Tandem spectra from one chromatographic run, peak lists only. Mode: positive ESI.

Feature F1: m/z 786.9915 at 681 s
m/z abundance
70.065 8
224.202 22
238.217 7
252.196 36
266.211 18
323.234 14
367.259 100
368.262 17
381.276 33
395.292 7

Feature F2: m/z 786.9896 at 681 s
m/z abundance
70.066 15
201.135 6
224.201 29
238.216 10
252.195 49
253.200 4
266.214 13
323.231 12
367.260 100
368.261 16
381.275 35
382.278 5
395.291 8

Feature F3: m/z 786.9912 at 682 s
m/z abundance
70.066 12
224.201 28
238.217 10
252.197 51
253.201 5
266.212 19
323.231 13
337.251 4
367.260 100
368.264 14
381.275 33
382.283 7
395.290 5

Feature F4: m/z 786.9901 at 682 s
m/z abundance
70.066 11
224.201 29
238.217 9
252.197 45
266.213 18
323.234 10
337.249 6
367.259 100
368.263 12
381.276 33

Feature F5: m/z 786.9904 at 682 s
m/z abundance
70.066 10
201.138 4
224.201 30
238.218 8
252.196 42
266.210 17
323.235 11
367.259 100
368.264 14
381.276 27
382.277 4
395.290 5

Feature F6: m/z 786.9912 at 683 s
m/z abundance
70.065 9
224.201 24
238.215 7
252.196 44
266.212 17
323.234 14
367.260 100
368.262 12
381.275 31
382.279 5
395.292 6

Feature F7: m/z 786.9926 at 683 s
m/z abundance
70.066 8
224.201 30
238.217 10
252.196 37
253.201 6
266.213 17
323.233 10
337.247 6
367.260 100
368.264 13
381.276 33
382.278 8
395.290 5

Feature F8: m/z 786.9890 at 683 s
m/z abundance
70.065 12
224.201 27
238.217 9
252.195 40
253.200 5
266.212 17
323.233 13
367.259 100
368.261 17
381.275 30
382.278 4
395.291 5

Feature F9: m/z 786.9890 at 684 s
m/z abundance
70.066 8
201.134 5
224.201 28
238.215 14
252.196 42
266.211 14
323.233 11
367.259 100
368.263 12
381.275 31
382.280 4
395.292 6

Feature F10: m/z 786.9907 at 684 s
m/z abundance
70.065 10
224.202 31
238.219 6
252.197 39
266.212 10
323.233 14
367.259 100
368.262 13
381.276 30
382.279 5

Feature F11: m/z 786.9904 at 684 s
m/z abundance
70.065 11
152.071 5
224.201 35
238.218 11
252.196 47
253.198 5
266.212 12
280.229 5
323.236 13
367.259 100
368.262 16
381.275 30
395.291 5

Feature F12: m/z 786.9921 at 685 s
m/z abundance
70.066 7
224.201 25
238.217 9
252.196 41
266.211 10
323.233 12
367.259 100
368.263 15
381.275 19
382.279 5

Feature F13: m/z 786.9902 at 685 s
m/z abundance
70.066 11
152.072 4
224.202 25
238.216 8
252.196 38
266.212 12
323.234 12
367.259 100
368.263 14
381.275 23
382.279 4
395.291 7

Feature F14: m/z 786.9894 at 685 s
m/z abundance
70.065 7
224.201 29
238.217 6
252.197 45
253.199 6
266.212 9
323.235 14
337.251 4
367.260 100
368.263 19
381.276 24
395.290 6
502.296 4

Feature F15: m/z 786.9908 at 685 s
m/z abundance
70.066 7
201.134 4
224.202 24
238.217 5
252.196 45
253.200 5
266.211 13
323.234 11
367.259 100
368.262 12
381.276 21
395.290 4

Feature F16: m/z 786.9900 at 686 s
m/z abundance
70.065 6
224.201 24
238.218 6
252.196 42
266.210 7
323.231 13
367.258 100
368.263 12
381.275 22

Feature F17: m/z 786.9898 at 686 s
m/z abundance
70.066 7
224.201 26
238.218 6
252.196 38
266.211 8
323.232 10
367.259 100
368.262 13
381.275 20

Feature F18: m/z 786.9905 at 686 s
m/z abundance
70.066 8
224.201 26
238.216 5
252.196 37
266.211 8
323.233 12
367.259 100
368.263 18
381.275 18

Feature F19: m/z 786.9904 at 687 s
m/z abundance
70.065 8
224.201 29
252.196 47
266.211 5
280.229 4
323.233 16
367.259 100
368.262 16
381.274 22

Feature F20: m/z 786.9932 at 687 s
m/z abundance
70.066 7
224.202 27
238.218 5
252.196 46
253.201 6
266.211 7
323.234 13
367.260 100
368.263 11
381.276 18
395.293 5

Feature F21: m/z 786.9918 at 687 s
m/z abundance
70.066 8
224.201 25
238.218 5
252.196 36
266.212 7
323.234 12
367.259 100
368.262 13
381.275 19

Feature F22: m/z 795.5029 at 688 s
m/z abundance
70.065 10
224.200 40
225.205 4
238.215 16
252.196 62
253.201 7
266.210 17
280.227 11
294.244 4
323.234 17
337.248 7
351.264 5
367.259 100
368.261 9
381.275 42
382.278 5
395.290 41
409.305 11
777.977 4
786.997 11
787.496 11

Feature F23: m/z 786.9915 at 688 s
m/z abundance
70.065 6
224.201 28
238.216 4
252.196 46
253.201 6
266.212 7
323.232 13
367.259 100
368.262 16
381.275 20

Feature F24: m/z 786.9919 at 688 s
m/z abundance
70.066 9
224.202 35
252.196 43
253.199 5
266.212 7
323.234 10
367.260 100
368.264 16
381.276 18
395.293 6

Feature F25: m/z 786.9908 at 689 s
m/z abundance
70.066 11
224.202 27
252.196 37
266.212 7
323.233 14
367.260 100
368.262 18
381.276 15

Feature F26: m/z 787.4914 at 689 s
m/z abundance
70.065 7
224.202 29
238.216 4
252.197 42
253.199 5
266.211 7
323.232 14
367.260 100
368.262 17
381.275 12
395.292 5

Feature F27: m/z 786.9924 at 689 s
m/z abundance
70.065 7
224.201 30
252.196 40
266.211 7
323.234 11
367.259 100
368.262 14
381.275 13

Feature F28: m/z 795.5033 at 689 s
m/z abundance
70.066 20
152.069 5
201.136 8
224.201 40
238.217 13
252.196 83
252.234 8
253.199 9
266.211 22
278.212 5
280.229 18
294.247 5
323.235 27
337.249 6
351.267 4
365.284 4
367.260 100
368.262 25
381.277 50
382.288 4
393.275 6
395.291 44
396.299 6
409.306 8
502.303 7
778.493 4
786.989 16
787.487 10

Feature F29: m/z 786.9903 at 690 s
m/z abundance
70.066 7
224.202 29
252.196 37
253.201 4
266.212 5
323.234 12
367.259 100
368.263 15
381.276 11

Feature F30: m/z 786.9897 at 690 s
m/z abundance
70.065 9
224.202 28
225.204 5
252.196 48
266.210 5
323.233 16
367.259 100
368.261 13
381.275 13
395.293 6

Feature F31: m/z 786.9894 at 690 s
m/z abundance
70.066 6
224.201 27
252.196 40
253.200 4
266.212 5
323.234 13
367.259 100
368.263 13
381.275 13
395.292 5

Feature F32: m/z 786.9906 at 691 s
m/z abundance
70.066 9
224.202 33
252.196 44
253.200 7
266.211 5
323.234 13
367.260 100
368.263 15
381.276 11
395.291 4

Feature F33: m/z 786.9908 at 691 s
m/z abundance
70.066 7
224.201 25
238.215 6
252.196 39
253.198 5
266.213 5
323.233 9
367.260 100
368.264 15
381.277 8
395.290 8

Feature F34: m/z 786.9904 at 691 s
m/z abundance
70.066 8
224.201 29
252.196 36
266.213 5
323.232 14
367.259 100
368.263 11
381.274 9
395.290 6

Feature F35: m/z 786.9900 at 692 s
m/z abundance
70.066 11
224.201 27
252.196 43
323.233 12
367.259 100
368.262 15
381.275 10
395.289 6

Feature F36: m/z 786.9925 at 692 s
m/z abundance
70.066 9
224.201 28
238.216 6
252.196 41
266.213 5
323.233 14
367.259 100
368.262 13
381.275 12
395.292 6

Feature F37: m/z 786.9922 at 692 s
m/z abundance
70.065 11
224.201 30
225.206 4
252.196 36
253.198 5
323.233 14
367.260 100
368.261 20
381.275 12
395.293 7

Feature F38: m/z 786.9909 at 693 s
m/z abundance
70.066 12
224.201 32
252.196 38
253.197 4
280.227 5
323.231 17
367.259 100
368.262 14
381.275 13
395.292 12

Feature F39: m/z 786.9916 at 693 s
m/z abundance
70.065 14
152.070 6
224.201 29
238.218 5
252.196 51
266.212 7
280.229 5
323.234 13
367.259 100
368.263 11
381.274 12
395.290 12

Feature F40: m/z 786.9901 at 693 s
m/z abundance
70.066 8
224.203 28
252.197 39
253.199 4
266.214 5
280.232 4
323.236 9
367.260 100
368.263 24
381.274 13
395.291 14

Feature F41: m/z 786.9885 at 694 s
m/z abundance
70.066 15
152.071 4
155.082 5
224.202 30
238.218 6
252.196 48
253.201 6
266.210 6
323.234 11
367.259 100
368.264 15
381.275 10
395.290 17

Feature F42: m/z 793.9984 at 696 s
m/z abundance
70.065 28
98.060 5
144.067 5
224.200 8
238.217 21
252.197 17
252.232 21
266.211 51
278.216 5
280.230 30
294.245 9
337.252 4
351.264 13
365.285 5
367.261 19
381.276 77
382.282 14
393.277 11
395.291 100
396.291 15
409.305 27
502.300 4
787.507 4

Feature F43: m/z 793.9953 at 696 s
m/z abundance
70.066 28
98.059 5
152.072 9
224.201 9
238.218 23
239.220 4
252.197 9
252.233 32
266.212 46
266.252 7
267.219 6
278.209 5
280.228 40
281.231 4
294.247 6
337.251 14
351.263 10
367.261 10
381.276 74
382.282 15
393.277 14
395.291 100
396.295 17
409.309 27
502.295 5
786.989 5

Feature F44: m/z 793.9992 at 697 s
m/z abundance
70.065 19
201.138 7
224.200 6
238.216 18
252.196 7
252.232 23
253.238 4
266.212 31
266.249 8
267.222 6
280.228 34
294.241 5
337.247 10
338.251 5
351.264 14
367.264 5
381.276 77
382.281 8
393.278 9
395.292 100
396.295 11
409.305 19

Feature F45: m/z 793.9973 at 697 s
m/z abundance
70.066 19
98.059 5
152.071 5
201.135 5
224.203 5
238.217 25
252.196 7
252.233 23
266.213 42
278.212 5
280.227 45
281.231 8
294.246 7
337.254 4
351.262 6
352.273 7
365.281 7
367.264 4
381.275 86
382.278 14
393.278 15
395.291 100
396.296 14
409.308 19

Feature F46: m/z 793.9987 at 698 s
m/z abundance
70.066 24
98.061 4
152.072 7
155.082 5
201.136 8
224.201 9
238.217 25
252.233 30
266.212 41
280.227 50
281.230 5
294.246 13
337.249 9
351.263 15
367.237 4
367.260 4
381.274 80
382.277 11
393.278 8
395.291 100
396.294 10
409.308 19
502.298 10

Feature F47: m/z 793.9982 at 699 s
m/z abundance
70.066 17
98.061 4
238.217 24
250.214 4
252.232 27
266.211 30
278.216 5
280.226 44
281.231 10
294.242 6
337.250 8
351.265 8
367.259 6
381.274 86
382.278 19
393.273 10
395.290 100
396.293 22
409.305 14
502.298 6

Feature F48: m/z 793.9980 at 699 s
m/z abundance
70.065 21
152.071 8
238.218 19
252.194 8
252.234 26
266.212 39
267.218 5
280.228 35
281.230 5
337.249 13
351.264 20
367.255 4
381.275 77
382.278 15
393.276 8
395.291 100
396.294 16
409.280 5
409.307 13
793.997 4

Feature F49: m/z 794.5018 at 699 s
m/z abundance
70.065 22
152.071 5
238.216 22
252.232 22
266.212 47
267.216 6
278.214 7
280.228 39
337.248 10
351.265 11
367.253 5
381.275 91
382.278 18
393.274 12
395.291 100
396.295 15
409.307 14
488.287 4
502.299 5

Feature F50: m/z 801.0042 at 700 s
m/z abundance
70.066 36
152.073 11
201.138 7
238.217 25
250.218 13
252.233 25
266.214 19
266.248 18
278.212 30
280.228 36
281.229 7
294.243 34
337.249 6
349.254 10
351.264 8
365.284 8
381.275 28
382.276 6
393.276 100
394.277 20
395.291 71
407.289 10
409.306 91
410.311 13
502.299 11
793.997 6
794.503 8
800.997 8

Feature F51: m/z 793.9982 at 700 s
m/z abundance
70.065 22
98.059 4
152.072 6
201.135 6
238.215 29
252.232 24
266.213 40
280.227 44
337.249 10
338.251 5
351.263 14
367.261 7
381.275 95
382.279 18
393.275 9
395.290 100
396.294 14
409.307 10
793.996 6

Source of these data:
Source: Streptomyces sp. BRA-346
Acquired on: ESI-qQTOF Impact II
Medium: ISP2
Method: positive mode UPLC-MS/MS
Extract: ethyl acetate crude extract
Dataset: Streptomyces sp. BRA-346 CultureMediaVariation
